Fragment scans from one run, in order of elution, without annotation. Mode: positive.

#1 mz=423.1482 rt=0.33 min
vs [50-100%] at m/z 423.1471.
m [5-20%] at m/z 405.1348; 363.1252; 251.1024; 209.0914; 205.0626; 204.0997; 136.0745; 116.0698; 84.0807.

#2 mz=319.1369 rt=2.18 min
vs [50-100%] at m/z 319.1372.
s [20-50%] at m/z 261.1307.
m [5-20%] at m/z 159.1121; 120.0808; 84.0828.
w [0-5%] at m/z 262.1293.

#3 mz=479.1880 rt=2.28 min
vs [50-100%] at m/z 191.1041.
m [5-20%] at m/z 479.1861; 301.1428; 192.1071; 129.1031.
w [0-5%] at m/z 174.0755; 159.0786; 136.0767; 93.0352; 86.0919.

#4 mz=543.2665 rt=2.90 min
vs [50-100%] at m/z 279.1336.
s [20-50%] at m/z 439.1573; 336.2028; 110.0716.
m [5-20%] at m/z 510.1949; 440.1615; 324.1310; 280.1369; 195.0880; 70.0659.

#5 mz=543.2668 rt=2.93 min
vs [50-100%] at m/z 279.1331.
s [20-50%] at m/z 439.1575; 336.2029; 195.0868; 129.1036; 110.0719; 70.0661.
m [5-20%] at m/z 510.2009; 280.1360; 182.0810.

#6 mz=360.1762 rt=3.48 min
vs [50-100%] at m/z 136.0767; 129.1032; 120.0822; 86.0977.
s [20-50%] at m/z 110.0722; 84.0833.
m [5-20%] at m/z 331.1704; 199.1834; 159.0700; 84.0453.

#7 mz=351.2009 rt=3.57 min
vs [50-100%] at m/z 133.0866; 89.0606.
s [20-50%] at m/z 177.1121.
m [5-20%] at m/z 217.1047; 178.1182; 134.0910; 120.0826; 102.0682; 87.0460; 73.0292.

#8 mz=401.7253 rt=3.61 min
vs [50-100%] at m/z 391.1955; 375.1997; 349.1855; 347.1678; 305.1569; 261.1326; 129.1038; 99.0466; 89.0608.
s [20-50%] at m/z 120.0819.

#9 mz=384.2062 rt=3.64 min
vs [50-100%] at m/z 384.2055.
s [20-50%] at m/z 133.0868; 89.0609.
m [5-20%] at m/z 381.6976; 177.1137.
w [0-5%] at m/z 381.1966; 375.1964; 368.1986; 221.1413; 144.0780.

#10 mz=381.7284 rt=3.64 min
vs [50-100%] at m/z 133.0868; 89.0611.
s [20-50%] at m/z 177.1131.
m [5-20%] at m/z 233.0719; 218.1013; 189.0427; 144.0785; 90.0634; 87.0455; 73.0304.

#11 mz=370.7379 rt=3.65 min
vs [50-100%] at m/z 133.0867; 89.0607.
s [20-50%] at m/z 177.1134.
m [5-20%] at m/z 144.0733; 120.0813; 102.0669; 90.0654; 87.0465; 80.0553; 73.0294.

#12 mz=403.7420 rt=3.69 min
vs [50-100%] at m/z 177.1129; 133.0868; 89.0606.
s [20-50%] at m/z 144.0779.
m [5-20%] at m/z 277.0973; 233.0722; 221.1387; 134.0910; 120.0815; 73.0296.

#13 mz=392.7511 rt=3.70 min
vs [50-100%] at m/z 133.0870; 89.0606.
s [20-50%] at m/z 177.1134.
m [5-20%] at m/z 124.0827; 120.0826; 102.0681; 87.0451; 80.0558; 73.0302.
w [0-5%] at m/z 146.0951.

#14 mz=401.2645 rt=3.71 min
vs [50-100%] at m/z 133.0867; 89.0609.
s [20-50%] at m/z 177.1138; 129.1036; 120.0820.
m [5-20%] at m/z 233.0716; 229.1549; 124.0805; 102.0678; 86.0984.

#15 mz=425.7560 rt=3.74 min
vs [50-100%] at m/z 133.0872; 89.0611.
s [20-50%] at m/z 177.1130; 144.0782.
m [5-20%] at m/z 277.0981; 221.1396; 166.0917; 124.0822; 102.0686; 87.0456.

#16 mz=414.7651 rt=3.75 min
vs [50-100%] at m/z 133.0872; 89.0610.
s [20-50%] at m/z 177.1139.
m [5-20%] at m/z 255.2121; 144.0769; 124.0825; 102.0688; 87.0453; 80.0557; 73.0297.

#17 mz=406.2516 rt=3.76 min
vs [50-100%] at m/z 133.0868; 89.0607.
s [20-50%] at m/z 177.1131; 102.0681; 73.0294.
m [5-20%] at m/z 129.1021; 124.0833; 120.0825; 87.0452; 80.0559.

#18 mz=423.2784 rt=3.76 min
vs [50-100%] at m/z 133.0869; 89.0611.
s [20-50%] at m/z 177.1131.
m [5-20%] at m/z 277.0984; 233.0705; 221.1397; 144.0784; 124.0824; 102.0689; 87.0455.

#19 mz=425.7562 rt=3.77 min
vs [50-100%] at m/z 133.0875; 89.0612.
s [20-50%] at m/z 177.1140; 144.0780.
m [5-20%] at m/z 221.1402; 131.0709; 120.0821; 102.0685; 90.0640; 87.0449.

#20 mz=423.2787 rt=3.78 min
vs [50-100%] at m/z 177.1138; 133.0873; 120.0830; 89.0612.
m [5-20%] at m/z 277.0991; 240.1181; 221.1399; 144.0782; 131.0733; 86.0984.

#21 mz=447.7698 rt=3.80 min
vs [50-100%] at m/z 177.1138; 133.0873; 89.0613.
s [20-50%] at m/z 144.0786.
m [5-20%] at m/z 233.0728; 221.1401; 166.0920; 134.0914; 124.0821; 102.0692.

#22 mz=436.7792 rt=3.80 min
vs [50-100%] at m/z 133.0873; 89.0610.
s [20-50%] at m/z 177.1131.
m [5-20%] at m/z 155.1002; 134.0912; 124.0819; 102.0689; 87.0460; 80.0560; 73.0300.

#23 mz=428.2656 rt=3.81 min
vs [50-100%] at m/z 133.0872; 89.0610.
s [20-50%] at m/z 102.0682; 73.0301.
m [5-20%] at m/z 177.1143; 124.0824; 120.0819; 87.0454; 86.0976; 80.0561.

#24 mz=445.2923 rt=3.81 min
vs [50-100%] at m/z 177.1137; 133.0871; 89.0613.
m [5-20%] at m/z 221.1398; 144.0787; 134.0905; 124.0821; 102.0692; 87.0456; 80.0564.

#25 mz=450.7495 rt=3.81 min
vs [50-100%] at m/z 450.7492.
s [20-50%] at m/z 133.0872; 89.0612.
m [5-20%] at m/z 447.7401; 177.1139; 144.0781.
w [0-5%] at m/z 448.2433; 221.1400; 166.0919; 120.0828.

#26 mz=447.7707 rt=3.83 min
vs [50-100%] at m/z 177.1142; 133.0877; 89.0615.
m [5-20%] at m/z 233.0728; 221.1399; 166.0909; 155.1012; 144.0795; 134.0908; 102.0690.

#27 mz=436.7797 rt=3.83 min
vs [50-100%] at m/z 133.0877; 89.0612.
s [20-50%] at m/z 177.1149.
m [5-20%] at m/z 221.1425; 155.1003; 144.0792; 124.0822; 102.0699; 87.0452; 73.0308.

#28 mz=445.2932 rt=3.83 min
vs [50-100%] at m/z 177.1145; 133.0871; 89.0614.
s [20-50%] at m/z 102.0692.
m [5-20%] at m/z 221.1400; 218.0980; 166.0906; 144.0781; 124.0830; 87.0449.

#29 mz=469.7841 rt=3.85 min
vs [50-100%] at m/z 177.1142; 133.0875; 89.0614.
s [20-50%] at m/z 144.0785.
m [5-20%] at m/z 344.1765; 221.1407; 166.0919; 134.0910; 102.0689; 87.0459.

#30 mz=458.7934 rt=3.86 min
vs [50-100%] at m/z 133.0877; 89.0613.
s [20-50%] at m/z 177.1141.
m [5-20%] at m/z 221.1407; 144.0794; 124.0821; 102.0695; 87.0461; 80.0557; 73.0306.

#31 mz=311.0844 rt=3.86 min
vs [50-100%] at m/z 156.0789.
s [20-50%] at m/z 156.0133; 108.0459.
m [5-20%] at m/z 311.0839; 245.1054; 218.0250; 173.0605; 155.0711; 154.0629; 92.0511.

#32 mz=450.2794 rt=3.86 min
vs [50-100%] at m/z 133.0880; 89.0614.
s [20-50%] at m/z 102.0693; 80.0566.
m [5-20%] at m/z 177.1135; 134.0928; 129.1057; 124.0826; 87.0462; 73.0299.

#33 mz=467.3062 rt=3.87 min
vs [50-100%] at m/z 177.1140; 133.0878; 89.0612.
s [20-50%] at m/z 144.0786.
m [5-20%] at m/z 344.1754; 221.1400; 166.0916; 155.0999; 124.0820; 102.0697.

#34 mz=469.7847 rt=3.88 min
vs [50-100%] at m/z 344.1774; 177.1142; 133.0877; 89.0614.
s [20-50%] at m/z 345.1805; 144.0787.
m [5-20%] at m/z 343.1684; 285.1618; 221.1414; 166.0924.

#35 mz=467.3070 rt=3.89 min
vs [50-100%] at m/z 344.1769; 133.0880.
s [20-50%] at m/z 345.1796; 285.1642; 177.1143; 89.0612.
m [5-20%] at m/z 343.1682; 166.0926; 157.1344; 144.0789.

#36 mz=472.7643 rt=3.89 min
vs [50-100%] at m/z 472.7620; 133.0879.
s [20-50%] at m/z 177.1139; 89.0618.
m [5-20%] at m/z 469.7521; 144.0791; 129.1035; 124.0818; 102.0690; 73.0289.

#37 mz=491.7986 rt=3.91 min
vs [50-100%] at m/z 177.1148; 133.0881; 89.0615.
s [20-50%] at m/z 144.0792.
m [5-20%] at m/z 221.1413; 166.0921; 134.0909; 124.0828; 102.0696; 87.0455.

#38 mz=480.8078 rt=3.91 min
vs [50-100%] at m/z 133.0880; 89.0615.
s [20-50%] at m/z 177.1151.
m [5-20%] at m/z 221.1418; 144.0787; 124.0825; 102.0695; 87.0458; 80.0562; 73.0309.

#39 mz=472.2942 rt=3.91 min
vs [50-100%] at m/z 345.1850; 133.0876; 89.0616.
s [20-50%] at m/z 470.2710; 346.1879; 177.1145; 124.0817; 102.0695; 80.0572; 73.0302.

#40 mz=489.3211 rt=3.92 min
vs [50-100%] at m/z 133.0880; 89.0616.
s [20-50%] at m/z 177.1146; 144.0791.
m [5-20%] at m/z 221.1411; 188.1053; 166.0920; 131.0719; 124.0832; 102.0696.

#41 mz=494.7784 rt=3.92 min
vs [50-100%] at m/z 494.7776.
m [5-20%] at m/z 177.1150; 144.0790; 133.0880; 89.0614.
w [0-5%] at m/z 491.7721; 221.1404; 166.0921; 134.0921; 120.0829.

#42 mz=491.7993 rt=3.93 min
vs [50-100%] at m/z 133.0875; 89.0616.
s [20-50%] at m/z 177.1143; 144.0786.
m [5-20%] at m/z 221.1419; 166.0929; 124.0823; 120.0830; 102.0697; 87.0455.

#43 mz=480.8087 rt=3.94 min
vs [50-100%] at m/z 133.0878; 89.0614.
s [20-50%] at m/z 177.1148.
m [5-20%] at m/z 301.0925; 129.1052; 124.0825; 120.0820; 102.0686; 87.0462; 80.0558.

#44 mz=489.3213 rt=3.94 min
vs [50-100%] at m/z 133.0882; 89.0618.
s [20-50%] at m/z 177.1147.
m [5-20%] at m/z 144.0799; 129.1049; 120.0825; 102.0699; 86.0983; 80.0567; 73.0293.

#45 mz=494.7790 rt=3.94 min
vs [50-100%] at m/z 494.7774; 133.0880; 89.0615.
s [20-50%] at m/z 177.1146; 124.0824; 102.0690.
m [5-20%] at m/z 146.0953; 87.0459; 80.0565; 73.0303.

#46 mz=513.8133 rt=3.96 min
vs [50-100%] at m/z 177.1146; 133.0882; 89.0616.
s [20-50%] at m/z 144.0792.
m [5-20%] at m/z 221.1423; 188.1061; 166.0925; 134.0917; 124.0831; 102.0702.

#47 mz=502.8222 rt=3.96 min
vs [50-100%] at m/z 133.0883; 89.0616.
s [20-50%] at m/z 177.1155.
m [5-20%] at m/z 221.1416; 144.0798; 124.0825; 102.0696; 87.0459; 80.0567; 73.0310.

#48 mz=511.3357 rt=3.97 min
vs [50-100%] at m/z 133.0883; 89.0618.
s [20-50%] at m/z 177.1150; 144.0793.
m [5-20%] at m/z 229.1586; 221.1418; 166.0918; 124.0824; 102.0692; 87.0465.

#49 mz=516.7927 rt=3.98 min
vs [50-100%] at m/z 516.7922.
m [5-20%] at m/z 177.1151; 144.0797; 133.0882; 89.0615.
w [0-5%] at m/z 514.2860; 513.7811; 221.1419; 188.1065; 166.0908.

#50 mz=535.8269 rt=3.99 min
vs [50-100%] at m/z 177.1152; 133.0881; 89.0617.
s [20-50%] at m/z 221.1417; 144.0795.
m [5-20%] at m/z 188.1060; 166.0932; 124.0833; 102.0696; 87.0457.

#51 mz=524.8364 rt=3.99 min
vs [50-100%] at m/z 133.0884; 89.0618.
s [20-50%] at m/z 177.1155.
m [5-20%] at m/z 221.1415; 166.0925; 144.0791; 124.0830; 102.0694; 87.0464; 80.0562.

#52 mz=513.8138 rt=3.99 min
vs [50-100%] at m/z 133.0882; 89.0618.
s [20-50%] at m/z 177.1154; 124.0830; 102.0693.
m [5-20%] at m/z 146.0972; 111.0749; 87.0460; 80.0565; 73.0307.

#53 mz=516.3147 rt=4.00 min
vs [50-100%] at m/z 133.0882; 89.0620.
s [20-50%] at m/z 177.1148; 124.0829; 102.0694.
m [5-20%] at m/z 155.1021; 146.0963; 87.0457; 80.0565; 73.0311.

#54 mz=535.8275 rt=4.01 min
vs [50-100%] at m/z 177.1154; 133.0884; 89.0618.
s [20-50%] at m/z 144.0795.
m [5-20%] at m/z 221.1418; 166.0940; 155.1015; 134.0920; 124.0842; 102.0701.

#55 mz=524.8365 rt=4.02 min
vs [50-100%] at m/z 177.1153; 133.0882; 89.0620.
s [20-50%] at m/z 102.0698.
m [5-20%] at m/z 221.1414; 146.0961; 144.0789; 134.0922; 124.0832; 87.0467.

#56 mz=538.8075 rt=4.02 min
vs [50-100%] at m/z 538.8078.
s [20-50%] at m/z 133.0884.
m [5-20%] at m/z 177.1155; 166.0936; 144.0794; 89.0621.
w [0-5%] at m/z 221.1420; 129.1054; 124.0832; 102.0699.

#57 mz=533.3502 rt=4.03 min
vs [50-100%] at m/z 133.0885; 89.0619.
s [20-50%] at m/z 177.1149; 144.0800.
m [5-20%] at m/z 221.1421; 188.1069; 166.0928; 155.1029; 120.0842; 102.0703.

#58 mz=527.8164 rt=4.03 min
vs [50-100%] at m/z 177.1148; 133.0884; 89.0613.
s [20-50%] at m/z 144.0809; 129.1044; 124.0838.
m [5-20%] at m/z 221.1427; 166.0928; 134.0924; 86.0977.

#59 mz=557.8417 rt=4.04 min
vs [50-100%] at m/z 177.1156; 133.0886; 89.0620.
s [20-50%] at m/z 166.0934; 144.0796.
m [5-20%] at m/z 221.1420; 188.1066; 134.0919; 124.0831; 102.0691.

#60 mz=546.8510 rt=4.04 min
vs [50-100%] at m/z 133.0887; 89.0622.
s [20-50%] at m/z 177.1156.
m [5-20%] at m/z 221.1427; 166.0929; 155.1014; 144.0796; 124.0827; 102.0698; 87.0463.

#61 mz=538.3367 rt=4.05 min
vs [50-100%] at m/z 133.0889; 89.0621.
s [20-50%] at m/z 177.1158; 124.0834; 102.0701; 80.0567.
m [5-20%] at m/z 155.1019; 146.0949; 87.0462; 73.0302.

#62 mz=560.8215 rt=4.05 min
vs [50-100%] at m/z 560.8215.
m [5-20%] at m/z 177.1155; 144.0798; 133.0885; 89.0620.
w [0-5%] at m/z 557.8117; 221.1417; 188.1068; 166.0929; 134.0919.

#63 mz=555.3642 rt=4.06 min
vs [50-100%] at m/z 177.1154; 133.0887; 89.0619.
s [20-50%] at m/z 144.0803.
m [5-20%] at m/z 221.1429; 188.1058; 166.0936; 134.0916; 131.0721; 124.0828.

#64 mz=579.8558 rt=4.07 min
vs [50-100%] at m/z 177.1156; 133.0888; 89.0620.
s [20-50%] at m/z 221.1427; 166.0934; 144.0802.
m [5-20%] at m/z 188.1071; 155.1029; 102.0699; 87.0469.

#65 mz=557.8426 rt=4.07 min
vs [50-100%] at m/z 133.0887; 89.0619.
s [20-50%] at m/z 177.1158; 124.0834; 102.0698.
m [5-20%] at m/z 155.1017; 146.0975; 144.0793; 87.0469; 73.0306.

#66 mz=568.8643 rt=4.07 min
vs [50-100%] at m/z 177.1154; 133.0890; 89.0621.
s [20-50%] at m/z 144.0798.
m [5-20%] at m/z 221.1438; 166.0935; 155.1021; 124.0838; 102.0704; 87.0471.

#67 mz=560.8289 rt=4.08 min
vs [50-100%] at m/z 133.0889; 89.0620.
s [20-50%] at m/z 560.8215; 177.1156; 124.0832; 102.0699.
m [5-20%] at m/z 155.1018; 87.0464; 80.0569; 73.0307.

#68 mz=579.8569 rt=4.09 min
vs [50-100%] at m/z 177.1155; 133.0890; 89.0624.
s [20-50%] at m/z 166.0936; 144.0794.
m [5-20%] at m/z 221.1423; 188.1067; 155.1026; 124.0847; 102.0700.

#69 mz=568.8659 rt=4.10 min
vs [50-100%] at m/z 133.0887; 89.0621.
s [20-50%] at m/z 177.1152.
m [5-20%] at m/z 221.1424; 155.1016; 146.0971; 144.0798; 129.1052; 124.0832; 102.0698.

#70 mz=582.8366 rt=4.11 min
vs [50-100%] at m/z 582.8361; 133.0890; 89.0622.
s [20-50%] at m/z 177.1157.
m [5-20%] at m/z 166.0934; 146.0979; 124.0832; 102.0698; 87.0469; 80.0571.

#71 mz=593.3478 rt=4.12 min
vs [50-100%] at m/z 344.1811; 343.1738.
s [20-50%] at m/z 593.3471; 468.2604; 345.1844.
m [5-20%] at m/z 470.2710; 469.2666.
w [0-5%] at m/z 591.3306.

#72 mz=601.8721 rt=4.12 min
vs [50-100%] at m/z 177.1157; 133.0893; 89.0624.
s [20-50%] at m/z 166.0937; 144.0804.
m [5-20%] at m/z 221.1431; 188.1072; 178.1196; 134.0932; 124.0834.

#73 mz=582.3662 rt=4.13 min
vs [50-100%] at m/z 133.0892; 89.0623.
s [20-50%] at m/z 177.1166.
m [5-20%] at m/z 155.1025; 146.0969; 134.0924; 124.0843; 102.0704; 87.0465; 80.0569.

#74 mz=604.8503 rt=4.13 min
vs [50-100%] at m/z 604.8510.
s [20-50%] at m/z 133.0891.
m [5-20%] at m/z 177.1161; 166.0934; 144.0802; 89.0625.
w [0-5%] at m/z 221.1432; 188.1085; 129.1062; 124.0843.

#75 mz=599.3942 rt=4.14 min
vs [50-100%] at m/z 596.3636; 471.2785.
s [20-50%] at m/z 597.3675; 470.2749; 346.1897; 345.1857.
m [5-20%] at m/z 472.2808; 347.1904; 177.1162; 133.0890.

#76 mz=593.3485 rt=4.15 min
vs [50-100%] at m/z 470.2770; 345.1889; 344.1815; 343.1744.
s [20-50%] at m/z 593.3480; 471.2804.
m [5-20%] at m/z 591.3320; 469.2672; 468.2613; 346.1923.

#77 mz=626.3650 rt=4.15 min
vs [50-100%] at m/z 626.3636.
m [5-20%] at m/z 623.0471; 468.2616; 177.1169; 144.0808; 133.0898; 89.0624.
w [0-5%] at m/z 624.0505; 593.3474; 166.0936.

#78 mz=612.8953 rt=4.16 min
vs [50-100%] at m/z 492.2579; 133.0899; 89.0625.
s [20-50%] at m/z 367.1723; 365.1556; 315.1755; 202.0888; 190.0883; 177.1163; 144.0800.

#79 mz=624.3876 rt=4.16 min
vs [50-100%] at m/z 622.0446.
m [5-20%] at m/z 540.0202; 133.0893.
w [0-5%] at m/z 558.0317; 478.0011; 177.1168.

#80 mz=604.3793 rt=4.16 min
vs [50-100%] at m/z 133.0895; 89.0628.
s [20-50%] at m/z 177.1160; 124.0843.
m [5-20%] at m/z 146.0975; 131.0743; 129.1051; 120.0828; 102.0705; 86.0996.

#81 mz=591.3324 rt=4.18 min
vs [50-100%] at m/z 470.2770; 345.1898.
m [5-20%] at m/z 471.2802; 346.1929; 344.1812; 343.1741.
w [0-5%] at m/z 166.0910.

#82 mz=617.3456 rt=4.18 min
vs [50-100%] at m/z 617.3462; 540.0204; 492.2607.
s [20-50%] at m/z 558.0314; 493.2619; 478.0013; 367.1714; 327.1770; 315.1773; 202.0886.

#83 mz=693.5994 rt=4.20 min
vs [50-100%] at m/z 159.0959.
s [20-50%] at m/z 399.1778; 213.0932; 133.0889; 132.0854; 130.0695; 110.0739; 86.0994.
m [5-20%] at m/z 302.1223; 160.1009.

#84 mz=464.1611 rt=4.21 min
vs [50-100%] at m/z 464.1613; 303.0913; 301.0941; 176.0752.
s [20-50%] at m/z 218.1228.
m [5-20%] at m/z 304.0941; 302.0961; 259.0460; 164.0745; 98.0992.

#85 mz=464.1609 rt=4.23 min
vs [50-100%] at m/z 464.1607; 303.0908; 301.0942; 176.0752.
s [20-50%] at m/z 218.1222.
m [5-20%] at m/z 305.0892; 302.0962; 259.0462; 164.0747; 98.0992.

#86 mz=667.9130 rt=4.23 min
vs [50-100%] at m/z 177.1161; 133.0887.
s [20-50%] at m/z 166.0939; 144.0805; 89.0626.
m [5-20%] at m/z 221.1454; 210.1212; 188.1079; 129.1063; 120.0817.

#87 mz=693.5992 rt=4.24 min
vs [50-100%] at m/z 213.0913; 159.0956.
s [20-50%] at m/z 399.1714; 185.0959; 133.0895; 129.1051; 110.0733; 86.0996.
m [5-20%] at m/z 177.1157; 130.0674.

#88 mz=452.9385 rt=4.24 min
vs [50-100%] at m/z 133.0899; 89.0620.
s [20-50%] at m/z 177.1166; 144.0807; 129.1053.
m [5-20%] at m/z 221.1420; 124.0828; 102.0703; 80.0569; 73.0301.

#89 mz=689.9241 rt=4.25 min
vs [50-100%] at m/z 177.1158; 159.0958; 133.0889; 89.0621.
s [20-50%] at m/z 213.0906; 166.0935; 144.0794; 129.1055.
m [5-20%] at m/z 131.0736; 110.0746.

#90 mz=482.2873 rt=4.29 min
vs [50-100%] at m/z 177.1142; 133.0892; 89.0623.
s [20-50%] at m/z 221.1398; 178.1217; 152.0625; 144.0804; 129.1052; 124.0830; 84.0826.

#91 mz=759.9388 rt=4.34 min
vs [50-100%] at m/z 758.4366.
s [20-50%] at m/z 201.1250; 173.1311.
m [5-20%] at m/z 730.4618; 300.1954; 174.1338; 129.1032; 120.0828; 89.0614; 86.0982.

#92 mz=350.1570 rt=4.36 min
vs [50-100%] at m/z 180.0496; 166.0877; 152.0545.
s [20-50%] at m/z 198.0614.
m [5-20%] at m/z 182.0479; 181.0529; 167.0919; 153.0574; 148.0774; 126.0922.

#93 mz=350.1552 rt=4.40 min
vs [50-100%] at m/z 180.0487; 166.0882; 152.0539.
s [20-50%] at m/z 198.0593.
m [5-20%] at m/z 181.0520; 167.0892; 154.0511; 148.0760; 126.0921; 106.0660.

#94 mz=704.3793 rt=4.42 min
vs [50-100%] at m/z 704.3815; 579.2938.
s [20-50%] at m/z 580.3001.
m [5-20%] at m/z 702.3690; 644.0245; 577.2783; 536.2870; 455.2178; 129.1027; 120.0819.

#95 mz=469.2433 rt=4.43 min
vs [50-100%] at m/z 469.2413.
m [5-20%] at m/z 429.2682; 218.1168; 185.1325; 129.1033.
w [0-5%] at m/z 250.1045.

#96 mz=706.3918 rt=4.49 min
vs [50-100%] at m/z 706.3941.
m [5-20%] at m/z 704.3774; 581.3080; 580.3042; 579.2917; 508.2466; 415.2174; 414.2153; 383.1646; 289.1313.

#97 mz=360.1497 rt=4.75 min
vs [50-100%] at m/z 360.1492.
m [5-20%] at m/z 343.1179; 244.0969; 243.0923.
w [0-5%] at m/z 358.1284; 345.1309; 344.1238; 333.1323; 329.0674; 216.0789.

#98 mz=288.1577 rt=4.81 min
vs [50-100%] at m/z 203.0703.
s [20-50%] at m/z 137.0596.
m [5-20%] at m/z 288.1566; 204.0728; 175.0761; 171.0441; 161.0598; 160.0521; 143.0490; 115.0534.

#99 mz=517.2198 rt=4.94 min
vs [50-100%] at m/z 142.9386.
s [20-50%] at m/z 517.2166.
m [5-20%] at m/z 465.2882; 464.2828; 437.2638; 419.2529; 397.2717; 339.2680.
w [0-5%] at m/z 215.1779; 148.0017.

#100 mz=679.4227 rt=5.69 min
vs [50-100%] at m/z 413.2658.
s [20-50%] at m/z 414.2702; 411.2514.
m [5-20%] at m/z 415.2781; 412.2534.

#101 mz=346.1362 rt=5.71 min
vs [50-100%] at m/z 154.9324; 136.9219.
s [20-50%] at m/z 172.9428.
m [5-20%] at m/z 323.1178; 305.1113; 243.1650; 190.9532.
w [0-5%] at m/z 341.1308; 217.1261; 138.9171.

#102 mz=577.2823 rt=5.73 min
vs [50-100%] at m/z 311.1265.
m [5-20%] at m/z 313.1258; 312.1290; 142.9389.
w [0-5%] at m/z 329.1356.

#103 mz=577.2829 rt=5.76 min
vs [50-100%] at m/z 311.1262.
s [20-50%] at m/z 142.9392.
m [5-20%] at m/z 312.1293.
w [0-5%] at m/z 313.1255.

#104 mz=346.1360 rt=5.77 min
vs [50-100%] at m/z 136.9220.
s [20-50%] at m/z 154.9330.
m [5-20%] at m/z 305.1100; 243.1630; 172.9427.
w [0-5%] at m/z 341.1292; 190.9558; 156.9287; 138.9186.

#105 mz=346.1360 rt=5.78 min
vs [50-100%] at m/z 154.9326; 136.9215.
s [20-50%] at m/z 172.9427.
m [5-20%] at m/z 305.1127; 190.9514; 138.9171.
w [0-5%] at m/z 341.1297; 243.1659; 156.9306.

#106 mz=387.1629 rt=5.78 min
vs [50-100%] at m/z 154.9319; 136.9213.
s [20-50%] at m/z 323.1191; 305.1098; 172.9426.
m [5-20%] at m/z 341.1299; 190.9514.
w [0-5%] at m/z 306.1135; 243.1639; 156.9282.

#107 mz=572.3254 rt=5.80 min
vs [50-100%] at m/z 311.1275; 289.1449; 120.9566.
s [20-50%] at m/z 142.9394; 133.0860.
m [5-20%] at m/z 290.1478; 260.2094; 259.2040; 177.1110; 89.0604.

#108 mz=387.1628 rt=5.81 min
vs [50-100%] at m/z 154.9328; 136.9217.
s [20-50%] at m/z 305.1078; 172.9435.
m [5-20%] at m/z 341.1306; 323.1191; 190.9545.
w [0-5%] at m/z 359.1395; 272.8366; 225.1529.

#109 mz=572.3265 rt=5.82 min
vs [50-100%] at m/z 311.1262; 289.1447; 120.9564.
m [5-20%] at m/z 522.3109; 291.1414; 290.1465; 259.2024; 142.9399; 133.0851; 89.0611.

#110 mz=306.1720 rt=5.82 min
vs [50-100%] at m/z 154.9329; 136.9217.
s [20-50%] at m/z 172.9425.
m [5-20%] at m/z 261.1725; 243.1631; 241.1480; 190.9529; 138.9167.

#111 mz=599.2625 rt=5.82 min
vs [50-100%] at m/z 311.1268.
s [20-50%] at m/z 319.2270.
m [5-20%] at m/z 599.2619; 313.1255; 312.1312; 301.2169; 273.2208; 142.9392.
w [0-5%] at m/z 336.2494; 133.0863.

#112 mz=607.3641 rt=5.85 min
vs [50-100%] at m/z 341.2087.
s [20-50%] at m/z 342.2137.
m [5-20%] at m/z 566.3341; 449.2553; 431.2481; 359.2203; 357.2747; 320.2338; 305.1054; 177.9509.

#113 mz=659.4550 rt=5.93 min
vs [50-100%] at m/z 357.2788.
s [20-50%] at m/z 358.2825; 254.2110.
m [5-20%] at m/z 339.2679; 215.1795.
w [0-5%] at m/z 321.2574; 261.1831; 247.1694; 221.1536; 195.1383.

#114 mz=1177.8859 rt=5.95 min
vs [50-100%] at m/z 357.2791.
s [20-50%] at m/z 358.2823.
m [5-20%] at m/z 786.5950; 785.5918; 375.2895; 339.2683.
w [0-5%] at m/z 376.2926; 359.2852.

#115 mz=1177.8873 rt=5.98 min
vs [50-100%] at m/z 357.2792.
s [20-50%] at m/z 358.2824.
m [5-20%] at m/z 786.5959; 785.5919; 375.2893; 339.2697.
w [0-5%] at m/z 376.2924; 359.2852.

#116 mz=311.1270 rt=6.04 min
vs [50-100%] at m/z 169.0648; 141.0698.
s [20-50%] at m/z 227.0687; 197.0597; 142.9392.
m [5-20%] at m/z 311.1284; 199.0754; 198.0629; 170.0686; 131.0500.

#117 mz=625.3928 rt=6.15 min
vs [50-100%] at m/z 625.3921; 622.0289.
m [5-20%] at m/z 623.0320; 540.0055.
w [0-5%] at m/z 558.0190; 477.9896.

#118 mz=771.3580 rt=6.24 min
vs [50-100%] at m/z 771.3578.
m [5-20%] at m/z 671.4250.
w [0-5%] at m/z 672.4276; 670.4220; 669.4185; 313.2736; 277.2167; 133.0856.

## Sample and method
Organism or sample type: Homo sapiens
Acquired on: maXis
Preparation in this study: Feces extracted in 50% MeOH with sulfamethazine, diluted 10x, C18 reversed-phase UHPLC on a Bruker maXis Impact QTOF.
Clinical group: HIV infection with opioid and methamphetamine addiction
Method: C18 RP-UHPLC, Bruker maXis Impact
Material: feces
Treatment: with buffer
Extract: 50% methanol
Study: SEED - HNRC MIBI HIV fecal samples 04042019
